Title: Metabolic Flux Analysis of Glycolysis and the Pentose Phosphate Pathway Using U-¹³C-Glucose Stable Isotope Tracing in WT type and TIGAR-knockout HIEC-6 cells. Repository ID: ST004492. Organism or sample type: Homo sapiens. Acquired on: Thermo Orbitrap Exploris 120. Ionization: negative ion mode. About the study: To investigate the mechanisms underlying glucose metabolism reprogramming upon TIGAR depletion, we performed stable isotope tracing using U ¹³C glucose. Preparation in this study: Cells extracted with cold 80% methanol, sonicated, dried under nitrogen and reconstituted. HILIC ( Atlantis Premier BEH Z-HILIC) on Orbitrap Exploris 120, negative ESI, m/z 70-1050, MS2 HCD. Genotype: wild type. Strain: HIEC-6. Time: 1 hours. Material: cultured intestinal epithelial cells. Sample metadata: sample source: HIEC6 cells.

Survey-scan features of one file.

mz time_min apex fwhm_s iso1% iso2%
335.0949 4.52 2.5e5 3 - -
749.1545 4.52 1.6e5 2 - -
555.0773 4.53 4.3e5 3 - -
581.1041 4.53 2.7e5 4 33 -
637.0804 4.53 2.7e5 4 - -
663.1070 4.53 2.2e5 2 - -
145.0808 4.53 2.0e5 3 - -
145.0447 4.53 1.6e5 2 - -
439.0799 4.53 1.6e5 4 - -
249.0469 4.53 5.5e5 5 - -
805.1312 4.53 1.7e5 3 - -
128.0546 4.54 1.0e6 1 - -
331.0500 4.54 4.3e5 6 - -
495.0562 4.54 3.9e5 4 19 -
142.9250 4.54 2.9e5 5 - -
508.0097 4.54 1.8e5 6 - -
829.0925 4.54 1.6e5 2 - -
117.9287 4.54 9.6e5 4 - -
413.0530 4.54 6.1e5 6 - -
89.0244 4.54 5.0e5 12 - -
114.9341 4.54 4.7e5 2 - -
659.0623 4.54 1.6e5 4 - -
577.0591 4.55 3.3e5 3 - -
176.8952 4.55 3.0e5 1 - -
743.0447 4.55 1.8e5 3 25 -
683.0235 4.55 1.8e5 3 - -
232.9247 4.55 2.0e5 3 - -
146.0652 4.56 1.3e6 3 - -
114.9341 4.56 7.5e5 1 - -
118.9269 4.56 4.7e5 2 - -
399.9797 4.56 4.2e5 8 12 -
719.0835 4.56 2.1e5 4 - -
196.9046 4.56 1.6e5 2 - -
633.0354 4.56 4.2e5 3 17 -
738.9997 4.56 2.7e5 3 21 -
387.0261 4.56 1.3e6 5 - -
469.0292 4.56 7.8e5 4 - -
551.0324 4.56 5.7e5 4 21 -
172.9579 4.56 5.4e5 2 - -
314.9302 4.56 5.0e5 3 20 -
176.8953 4.56 4.2e5 2 - -
178.9837 4.56 2.4e5 4 - -
316.9789 4.56 2.1e5 8 - -
715.0384 4.56 2.0e5 3 - -
196.9026 4.56 1.9e5 2 - -
195.9058 4.57 1.5e6 3 9 3
236.9528 4.57 1.4e6 2 5 4
154.9474 4.57 9.6e5 4 - -
114.9341 4.57 9.2e5 2 - -
272.8832 4.57 8.4e5 2 - -
481.9827 4.57 6.8e5 4 - -
192.9114 4.57 4.4e5 2 - -
656.9966 4.57 3.9e5 3 - -
398.9819 4.57 2.7e5 5 - -
238.9128 4.57 2.7e5 3 - -
218.9422 4.57 2.5e5 2 - -
298.1297 4.57 2.3e5 7 - -
273.8831 4.57 2.2e5 2 - -
237.9528 4.57 2.2e5 2 - -
492.9904 4.57 2.1e5 4 - -
223.0200 4.57 1.3e6 8 8 -
480.9851 4.57 3.8e5 4 - -
574.9935 4.57 3.7e5 3 16 -
563.9857 4.57 1.7e5 4 - -
345.0154 4.57 1.5e5 4 - -
410.9873 4.58 2.6e5 4 - -
160.9355 4.58 1.7e6 7 - -
159.9392 4.58 7.8e5 15 - -
135.0299 4.58 6.6e5 5 - -
172.9579 4.58 5.4e5 2 - -
196.9943 4.58 4.2e5 4 - -
118.0510 4.59 1.4e6 2 - -
142.9250 4.59 3.8e5 2 - -
283.2643 4.59 1.9e5 58 - -
236.9713 4.59 1.3e6 13 - -
128.0353 4.59 1.2e6 1 - -
832.0962 4.59 1.6e5 4 35 -
286.1021 4.60 5.6e5 3 - -
481.0081 4.60 4.3e5 4 15 -
563.0112 4.60 3.4e5 4 - -
645.0143 4.60 2.2e5 4 - -
195.0510 4.60 1.0e6 6 6 -
146.0652 4.60 9.9e5 1 - -
191.9838 4.60 6.7e5 15 - -
164.0387 4.60 4.0e5 3 - -
173.0932 4.60 3.7e5 3 - -
399.0050 4.60 3.5e5 4 13 -
85.0043 4.60 2.8e5 10 - -
750.0931 4.60 1.5e5 4 - -
74.0247 4.60 1.7e6 2 - -
154.0622 4.60 1.2e6 3 6 -
402.1647 4.60 1.0e6 2 13 -
152.9958 4.60 9.6e5 2 - -
109.0408 4.60 7.0e5 2 - -
480.1228 4.60 5.5e5 3 16 -
178.0721 4.60 3.8e5 3 - -
319.0910 4.60 2.0e5 3 - -
274.9915 4.60 1.6e5 4 - -
356.0398 4.60 1.6e5 3 - -
574.1048 4.60 1.6e5 3 - -
89.0244 4.61 9.5e5 4 - -
104.0353 4.61 9.3e5 1 - -
135.0299 4.61 7.7e5 2 - -
171.0064 4.61 7.3e5 3 - -
209.1547 4.61 5.6e5 2 13 -
168.0431 4.61 4.6e5 2 - -
562.1259 4.61 4.2e5 4 16 -
655.2226 4.61 3.9e5 2 27 -
145.0638 4.61 3.7e5 2 - -
216.0990 4.61 2.9e5 3 - -
119.0170 4.61 2.7e5 4 - -
293.1757 4.61 2.3e5 4 - -
75.0088 4.61 2.3e5 6 - -
292.0722 4.61 2.1e5 2 - -
243.0769 4.61 1.9e5 3 - -
374.0314 4.61 1.8e5 3 - -
92.0345 4.61 1.7e5 5 - -
299.1017 4.61 1.6e5 4 - -
398.1197 4.61 1.2e6 3 13 4
113.0357 4.61 1.1e6 1 7 -
299.0972 4.61 6.3e5 2 - -
573.2195 4.61 5.6e5 2 23 -
737.2259 4.61 5.3e5 2 22 -
78.9590 4.61 4.7e5 3 - -
656.1081 4.61 2.6e5 3 22 -
819.2289 4.61 2.4e5 3 35 -
175.0724 4.61 2.1e5 2 - -
197.0220 4.61 1.9e5 3 - -
375.1538 4.61 1.8e5 2 - -
317.0020 4.61 1.8e5 3 - -
257.0431 4.61 1.8e5 3 - -
738.1111 4.61 1.7e5 2 - -
114.0197 4.62 6.2e5 2 - -
102.0561 4.62 3.8e5 2 - -
288.1202 4.62 3.6e5 3 16 -
228.0643 4.62 3.3e5 2 - -
388.1490 4.62 3.0e5 2 - -
253.1445 4.62 2.5e5 4 - -
644.1291 4.62 2.4e5 4 26 -
325.1283 4.62 2.0e5 2 - -
324.0831 4.62 1.9e5 3 - -
433.0553 4.62 1.5e5 3 - -
213.0493 4.62 1.5e5 3 - -
165.0404 4.62 6.3e5 4 7 -
209.1547 4.62 5.2e5 2 14 -
72.0091 4.62 4.4e5 2 - -
234.9989 4.62 3.5e5 4 - -
253.0094 4.62 2.1e5 3 - -
384.1719 4.62 2.0e5 2 - -
361.1381 4.63 1.1e6 2 13 -
114.9493 4.63 5.5e5 15 - -
95.0251 4.63 2.0e5 3 - -
285.0816 4.63 1.9e5 2 - -
245.0755 4.63 5.5e5 3 - -
105.0386 4.64 5.9e5 2 - -
107.0454 4.64 1.6e5 3 - -
234.0699 4.65 2.8e5 1 - -
281.0868 4.65 1.6e5 3 - -
72.0091 4.65 6.4e5 3 - -
176.8953 4.65 2.0e5 2 - -
201.0493 4.65 1.5e5 2 - -
144.0278 4.65 3.5e5 4 - -
219.9762 4.65 3.0e5 4 - -
268.0415 4.65 2.4e5 4 - -
446.1515 4.65 1.9e5 3 31 -
161.9356 4.65 1.9e5 10 - -
189.0129 4.66 1.3e6 3 5 -
514.0506 4.66 3.2e5 4 - -
432.0476 4.66 3.1e5 4 - -
144.9441 4.66 2.4e5 4 - -
477.0689 4.66 1.7e5 3 - -
160.9359 4.66 1.2e6 1 - -
161.9939 4.66 4.2e5 2 - -
238.9128 4.66 3.5e5 6 - -
350.0445 4.66 3.5e5 4 - -
100.9336 4.66 3.4e5 3 - -
220.9740 4.66 2.7e5 4 - -
596.0537 4.66 2.1e5 4 - -
466.9827 4.66 1.8e5 4 - -
559.0722 4.66 1.8e5 3 - -
114.9341 4.67 7.3e5 1 - -
154.9474 4.67 5.1e5 6 - -
115.9207 4.67 2.1e5 3 - -
176.8953 4.67 4.7e5 2 - -
465.9853 4.67 1.5e5 5 - -
266.9090 4.68 1.8e5 5 - -
163.9910 4.68 1.6e5 4 - -
134.8947 4.68 6.0e5 3 - -
114.9341 4.69 9.3e5 2 - -
192.9114 4.69 6.9e5 2 - -
272.8832 4.70 1.2e6 4 - -
176.8953 4.70 6.9e5 3 - -
196.9027 4.70 3.0e5 4 - -
273.8831 4.70 2.6e5 4 14 -
196.9046 4.70 1.7e5 4 - -
236.9528 4.70 9.2e5 4 4 4
192.9114 4.70 7.8e5 2 - -
99.9258 4.70 4.8e5 12 - -
218.9422 4.70 1.9e5 3 - -
314.9302 4.70 1.7e5 4 - -
304.9790 4.70 2.6e5 4 - -
177.9031 4.70 2.4e5 5 - -
345.0155 4.70 1.7e5 3 - -
410.9872 4.71 2.2e5 5 - -
492.9903 4.71 1.5e5 4 21 -
117.9287 4.72 1.8e6 2 - -
215.0328 4.72 5.2e5 2 - -
217.0298 4.72 1.8e5 2 - -
278.9814 4.72 1.3e6 2 5 -
114.9341 4.72 7.9e5 3 - -
161.0455 4.72 4.3e5 2 - -
154.0985 4.72 4.3e5 1 - -
239.0773 4.73 3.6e5 2 - -
87.0088 4.73 1.9e5 2 - -
308.0988 4.73 2.0e5 3 - -
284.9196 4.73 1.7e5 5 - -
626.1143 4.74 1.9e5 5 - -
648.0961 4.74 1.6e5 5 - -
180.0778 4.74 1.1e6 1 - -
484.0900 4.74 4.0e5 5 19 -
462.1082 4.74 3.8e5 4 - -
544.1113 4.74 2.8e5 5 - -
175.9625 4.74 1.7e5 4 - -
302.0799 4.74 1.6e5 5 - -
274.0576 4.74 5.2e5 4 - -
343.1234 4.75 8.6e5 3 20 -
320.0840 4.75 5.3e5 4 17 -
168.9894 4.75 3.7e5 26 - -
293.1757 4.75 2.0e5 2 - -
100.9336 4.75 1.7e5 2 - -
301.0766 4.75 1.7e6 5 - -
87.0563 4.75 1.5e6 3 - -
332.0398 4.75 1.3e6 5 - -
199.0724 4.75 1.2e6 3 16 97
314.0298 4.75 9.3e5 3 14 -
619.1933 4.75 5.4e5 3 25 -
258.1095 4.75 2.8e5 3 - -
776.2786 4.75 2.7e5 3 37 -
276.0546 4.75 2.4e5 4 - -
220.0702 4.75 2.3e5 3 - -
155.0827 4.75 2.3e5 2 - -
437.0226 4.75 1.6e5 4 - -
694.2754 4.76 9.4e5 2 26 -
537.1902 4.76 9.1e5 3 21 -
199.0855 4.76 3.0e5 3 - -
280.0031 4.76 3.0e5 3 - -
542.1580 4.76 2.8e5 4 - -
933.3634 4.76 2.4e5 2 - -
783.1995 4.76 2.3e5 3 - -
156.9446 4.76 2.3e5 6 - -
624.1609 4.76 2.0e5 3 - -
466.1749 4.76 1.9e5 3 - -
781.2459 4.76 1.8e5 3 - -
379.1487 4.76 1.8e5 2 - -
623.2598 4.76 1.7e5 2 - -
858.2811 4.76 1.6e5 2 - -
317.0237 4.76 1.2e6 3 34 -
460.1548 4.76 1.1e6 3 21 -
617.2398 4.76 1.1e6 2 30 -
145.0619 4.76 7.6e5 4 - -
856.3280 4.76 3.5e5 2 41 -
356.0168 4.76 2.4e5 3 - -
254.0239 4.76 2.0e5 2 - -
180.0778 4.77 1.5e6 1 10 -
203.0867 4.77 1.4e6 3 - -
651.1777 4.77 9.6e5 2 29 38
333.0377 4.77 5.2e5 3 - -
478.0770 4.77 3.9e5 2 - -
242.1147 4.77 3.5e5 2 - -
699.2430 4.77 3.4e5 2 - -
493.1177 4.77 3.2e5 3 - -
415.0407 4.77 1.6e5 3 - -
511.1069 4.77 1.6e5 4 54 -
113.0721 4.77 1.6e5 3 - -
238.0809 4.77 8.3e5 4 - -
114.9493 4.77 5.8e5 8 - -
558.2152 4.77 4.5e5 2 - -
190.9860 4.77 2.8e5 17 - -
203.0231 4.77 2.3e5 16 - -
214.0486 4.77 2.3e5 2 - -
641.1749 4.77 1.5e5 3 - -
199.0921 4.78 1.5e6 1 15 -
380.1051 4.78 5.4e5 4 - -
402.0870 4.78 3.5e5 5 - -
701.1966 4.78 3.3e5 3 - -
497.0437 4.78 2.4e5 5 - -
334.0353 4.78 5.3e5 5 - -
570.2554 4.78 1.8e5 3 - -
333.0434 4.79 1.7e5 5 - -
566.0933 4.79 2.5e5 5 - -
192.9113 4.79 4.8e5 1 - -
280.1038 4.79 4.4e5 4 16 -
143.9156 4.79 1.7e5 8 - -
284.9196 4.80 1.5e5 5 - -
136.8917 4.80 7.2e5 2 - -
176.8953 4.81 6.9e5 2 - -
492.9904 4.81 1.5e5 12 - -
192.9114 4.81 8.9e5 1 - -
114.9341 4.81 8.3e5 2 - -
236.9712 4.82 1.4e6 8 - -
176.8953 4.82 8.5e5 2 - -
203.0230 4.82 2.3e5 3 - -
190.9860 4.83 2.5e5 5 - -
114.9341 4.83 8.1e5 2 - -
136.8917 4.83 7.5e5 3 - -
242.1146 4.83 2.7e5 2 - -
266.9090 4.83 1.6e5 4 - -
159.9392 4.84 4.3e5 5 12 -
135.8948 4.84 3.2e5 8 - -
208.0523 4.84 3.0e5 2 - -
196.9045 4.84 2.4e5 21 - -
529.1620 4.84 1.2e6 2 17 8
311.0450 4.84 8.9e5 2 9 36
338.0640 4.84 6.5e5 2 11 6
275.0683 4.84 6.0e5 3 7 -
581.0986 4.84 2.4e5 2 - -
663.1023 4.84 1.6e5 3 22 -
192.9114 4.84 9.9e5 2 - -
499.0955 4.84 2.0e5 3 - -
118.9269 4.85 4.6e5 1 - -
99.9257 4.85 4.6e5 7 - -
98.9491 4.86 1.2e6 1 - -
84.9512 4.86 4.9e5 1 - -
100.9461 4.86 3.5e5 1 - -
236.9528 4.87 1.0e6 22 - -
574.9936 4.87 1.9e5 13 - -
237.9528 4.87 1.7e5 20 - -
656.9967 4.87 1.7e5 13 - -
387.0261 4.88 5.6e5 15 - -
116.9725 4.88 5.5e5 6 - -
192.9114 4.88 1.0e6 3 - -
176.8953 4.88 8.2e5 5 - -
223.0200 4.88 6.1e5 15 - -
196.9027 4.88 4.5e5 30 - -
118.9269 4.88 4.3e5 4 - -
238.9688 4.88 2.4e5 46 - -
410.9873 4.88 2.3e5 14 - -
305.0231 4.89 7.7e5 15 - -
562.9881 4.89 1.9e5 15 - -
469.0292 4.89 3.3e5 15 16 -
551.0324 4.89 3.1e5 15 - -
481.9827 4.90 6.2e5 15 - -
203.0230 4.90 2.6e5 2 - -
271.0009 4.90 1.7e5 45 - -
480.9851 4.90 4.1e5 15 - -
131.0350 4.91 2.1e5 2 - -
135.8948 4.92 3.5e5 3 - -
398.9819 4.92 2.5e5 15 - -
117.9287 4.93 1.5e6 3 - -
118.9269 4.93 4.1e5 2 - -
132.9002 4.93 1.6e5 9 - -
399.9796 4.93 3.5e5 16 - -
193.0652 4.94 4.4e5 3 8 -
136.8917 4.94 1.1e6 8 - -
160.9357 4.94 2.5e5 2 - -
236.9712 4.95 1.5e6 14 - -
176.8953 4.95 7.4e5 4 - -
203.0230 4.96 2.9e5 4 - -
194.9092 4.97 2.8e5 1 - -
563.9857 4.98 1.7e5 15 - -
203.0230 4.99 2.8e5 2 - -
118.9695 5.01 1.9e5 16 - -
190.9860 5.02 2.8e5 13 - -
117.9287 5.02 1.6e6 2 - -
176.8953 5.02 8.2e5 4 - -
217.0030 5.02 4.7e5 76 - -
118.9269 5.02 4.2e5 8 - -
194.9091 5.02 3.5e5 1 - -
114.9341 5.03 7.3e5 1 - -
152.9958 5.04 4.8e5 1 - -
266.9090 5.04 3.6e5 3 - -
159.9392 5.04 2.5e5 18 - -
460.0579 5.04 2.3e5 3 14 -
216.0990 5.04 2.4e5 3 - -
202.0289 5.04 1.6e5 33 - -
329.9895 5.04 1.6e5 2 - -
615.0924 5.04 1.6e5 2 24 -
215.0520 5.05 1.6e6 2 2 4
451.0864 5.05 1.1e6 2 13 -
296.0517 5.05 1.1e6 3 8 -
140.0119 5.05 8.9e5 2 - -
195.0510 5.05 3.2e5 2 - -
284.9196 5.05 3.0e5 2 - -
330.9873 5.05 2.9e5 2 12 -
314.9734 5.05 2.5e5 2 33 -
533.0895 5.05 2.3e5 2 - -
351.9713 5.05 1.9e5 3 - -
556.1649 5.05 1.9e5 2 - -
352.9691 5.05 1.7e5 2 - -
400.0366 5.05 1.6e5 3 - -
136.8917 5.05 1.5e6 6 - -
299.0262 5.05 6.4e5 2 9 -
78.9590 5.05 4.4e5 3 - -
132.9002 5.05 2.8e5 14 - -
273.8831 5.05 2.1e5 18 - -
378.0547 5.05 2.1e5 3 19 -
272.0074 5.05 2.0e5 2 - -
542.0609 5.05 2.0e5 3 - -
759.2441 5.05 1.8e5 2 26 -
311.9795 5.05 1.7e5 2 - -
